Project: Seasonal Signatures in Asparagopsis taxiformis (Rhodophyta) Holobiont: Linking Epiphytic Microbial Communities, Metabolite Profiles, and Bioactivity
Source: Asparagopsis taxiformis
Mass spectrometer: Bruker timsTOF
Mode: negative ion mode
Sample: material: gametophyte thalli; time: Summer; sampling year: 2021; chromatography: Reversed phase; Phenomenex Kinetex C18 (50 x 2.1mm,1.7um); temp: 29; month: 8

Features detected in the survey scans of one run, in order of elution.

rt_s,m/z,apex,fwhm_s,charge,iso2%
26,118.999,2.2e4,5,-,-
26,180.842,1.9e4,7,-,-
26,178.844,1.7e4,22,-,-
26,100.988,1.2e4,6,-,-
26,136.925,1.0e4,9,-,-
26,296.687,8.3e3,7,-,-
26,294.689,8.2e3,7,-,-
26,178.894,7.8e3,13,-,-
26,180.915,5.4e3,8,-,-
26,182.912,5.4e3,6,-,-
28,274.823,1.2e5,5,-,-
28,276.821,1.2e5,5,-,-
28,177.870,1.0e5,5,-,-
28,201.991,9.4e4,7,-,-
28,199.993,9.4e4,5,-,-
28,281.917,5.6e4,5,-,-
28,175.872,4.9e4,5,-,-
28,179.868,4.7e4,5,-,-
28,278.818,4.0e4,5,-,-
28,272.825,4.0e4,5,-,-
28,158.845,3.9e4,7,-,-
28,279.919,2.8e4,5,-,-
28,259.794,2.5e4,5,-,-
28,283.915,2.5e4,5,-,-
28,257.796,2.4e4,5,-,-
28,214.931,1.1e4,7,-,-
28,174.907,1.0e4,5,-,-
28,138.922,8.7e3,9,-,-
30,262.839,1.2e6,9,1,49
30,260.841,5.9e5,7,1,-
30,342.765,9.1e4,5,-,-
30,344.763,9.0e4,7,1,33
30,160.843,7.6e4,7,-,-
30,182.825,6.1e4,10,-,-
30,296.760,4.8e4,5,-,-
30,298.757,4.4e4,5,-,-
30,162.841,3.5e4,7,-,-
30,180.827,3.5e4,9,-,-
30,247.979,3.2e4,5,-,-
30,184.823,3.0e4,9,-,-
30,340.767,2.9e4,7,-,-
30,198.887,2.8e4,7,-,-
30,196.889,2.8e4,7,-,-
30,212.951,1.7e4,7,-,-
30,294.762,1.6e4,5,-,-
30,300.755,1.5e4,5,-,-
30,329.904,1.4e4,5,-,-
30,327.906,1.4e4,5,-,-
30,340.815,1.0e4,7,-,-
30,218.889,9.6e3,7,-,-
30,142.917,9.4e3,11,-,-
30,170.886,8.2e3,7,-,-
30,184.928,7.8e3,7,-,-
30,103.004,7.7e3,8,-,-
30,140.919,7.6e3,13,-,-
30,120.970,7.0e3,7,-,-
30,225.856,6.5e3,7,-,-
30,223.858,5.7e3,7,-,-
30,206.961,5.4e3,8,-,-
30,216.892,5.4e3,8,-,-
30,284.735,5.2e3,8,-,-
30,300.794,5.1e3,9,-,-
30,138.981,3.7e3,9,-,-
31,172.843,1.7e7,7,1,50
31,170.845,9.1e6,7,1,-
31,216.833,6.9e6,7,1,57
31,214.835,3.5e6,7,1,-
31,126.905,2.1e6,7,-,-
31,220.830,5.8e5,7,-,-
31,244.828,3.5e5,7,1,46
31,262.822,2.7e5,7,-,-
31,264.820,2.6e5,7,-,-
31,380.715,1.9e5,7,-,-
31,242.830,1.7e5,7,-,-
31,128.893,1.5e5,7,-,-
31,434.674,1.2e5,7,-,-
31,266.818,8.6e4,7,-,-
31,432.676,8.4e4,7,-,-
31,436.671,8.4e4,7,-,-
31,490.663,7.6e4,7,-,-
31,508.674,6.1e4,7,-,-
31,390.751,5.4e4,7,-,-
31,488.666,5.0e4,7,-,-
31,492.662,4.7e4,7,-,-
31,310.808,4.2e4,7,-,-
31,510.672,4.1e4,7,-,-
31,218.849,4.0e4,7,-,-
31,506.676,4.0e4,7,-,-
31,130.891,3.4e4,7,-,-
31,392.749,2.8e4,7,-,-
31,388.753,2.7e4,7,-,-
31,346.738,2.7e4,13,-,-
31,348.736,2.6e4,13,-,-
31,181.054,2.4e4,5,-,-
31,526.685,2.2e4,7,-,-
31,430.678,2.1e4,5,-,-
31,256.828,2.1e4,7,-,-
31,438.669,2.0e4,7,-,-
31,228.813,1.9e4,7,-,-
31,230.812,1.8e4,7,-,-
31,276.800,1.8e4,5,-,-
31,528.683,1.4e4,7,-,-
31,486.667,1.4e4,7,-,-
31,524.688,1.4e4,7,-,-
31,322.809,1.4e4,7,-,-
31,318.741,1.3e4,7,-,-
31,494.659,1.2e4,7,-,-
31,320.739,1.2e4,7,-,-
31,250.754,1.1e4,5,-,-
31,360.820,1.1e4,26,-,-
31,512.670,1.1e4,7,-,-
31,366.745,1.0e4,7,-,-
31,504.678,9.9e3,7,-,-
31,258.826,9.8e3,5,-,-
31,254.830,9.8e3,5,-,-
31,340.750,9.7e3,5,-,-
31,252.752,9.4e3,5,-,-
31,364.747,9.1e3,7,-,-
31,350.734,8.9e3,13,-,-
31,440.794,7.5e3,8,-,-
31,324.807,6.9e3,7,-,-
31,157.087,6.9e3,6,-,-
31,318.831,4.8e3,8,-,-
31,200.878,4.6e3,7,-,-
31,192.895,4.5e3,13,-,-
31,190.897,4.2e3,11,-,-
31,316.744,4.2e3,5,-,-
31,322.738,4.1e3,5,-,-
31,238.892,4.0e3,11,-,-
31,188.906,3.8e3,17,-,-
31,326.752,3.5e3,7,-,-
31,332.726,3.4e3,9,-,-
33,226.831,7.4e3,18,-,-
33,298.872,7.4e3,9,-,-
33,228.833,6.6e3,9,-,-
33,398.797,3.7e3,6,-,-
33,378.838,3.5e3,7,-,-
35,243.161,8.2e3,17,-,-
35,302.787,3.5e3,13,-,-
35,118.912,3.3e3,11,-,-
36,286.740,5.6e3,24,-,-
46,230.849,5.0e3,27,-,-
53,256.846,1.6e4,48,-,-
54,258.844,3.2e4,47,1,-
59,256.903,9.2e3,146,-,-
70,176.896,5.2e3,159,-,-
238,274.821,5.5e3,24,-,-
255,243.161,5.5e3,11,-,-
265,292.765,7.5e3,58,-,-
267,294.763,7.1e3,55,-,-
293,328.723,4.7e4,18,1,51
293,326.725,4.0e4,18,-,-
293,332.718,4.0e3,18,-,-
295,324.727,1.3e4,18,-,-
304,184.823,2.7e4,107,-,-
306,182.825,5.3e4,104,-,-
307,374.836,4.5e3,9,-,-
309,180.842,1.4e4,79,-,-
309,346.779,5.2e3,47,-,-
310,180.827,2.8e4,104,-,-
310,124.925,2.2e4,11,-,-
310,286.732,5.4e3,39,-,-
310,103.004,3.9e3,35,-,-
310,331.055,3.5e3,8,-,-
312,226.835,6.6e4,27,1,-
312,138.940,2.4e4,11,-,-
312,140.938,2.4e4,11,-,-
312,126.922,2.1e4,11,-,-
312,178.844,1.5e4,76,-,-
312,598.517,7.2e3,27,-,-
312,344.780,5.3e3,51,-,-
312,624.520,4.9e3,27,-,-
312,120.909,3.7e3,113,-,-
312,276.820,3.5e3,42,-,-
314,228.833,1.3e5,27,1,49
314,602.514,2.1e4,27,-,-
314,604.512,1.5e4,28,-,-
314,218.831,8.1e3,54,-,-
314,470.610,6.8e3,28,-,-
314,606.510,6.5e3,29,-,-
314,432.694,6.4e3,32,-,-
314,616.528,4.9e3,27,-,-
314,392.682,4.8e3,29,-,-
314,312.756,4.5e3,25,-,-
314,306.762,4.4e3,29,-,-
314,768.360,4.3e3,24,-,-
314,430.696,3.6e3,40,-,-
315,372.673,9.1e5,31,1,66
315,376.669,1.4e5,31,1,-
315,112.986,2.7e4,45,-,-
315,418.679,1.7e4,38,-,-
315,600.516,1.7e4,28,-,-
315,620.524,1.5e4,27,1,75
315,310.758,1.2e4,25,-,-
315,762.365,7.9e3,27,-,-
315,472.608,6.6e3,29,-,-
315,284.733,5.9e3,39,-,-
315,760.368,4.3e3,25,-,-
315,468.612,3.9e3,27,-,-
315,140.919,3.8e3,77,-,-
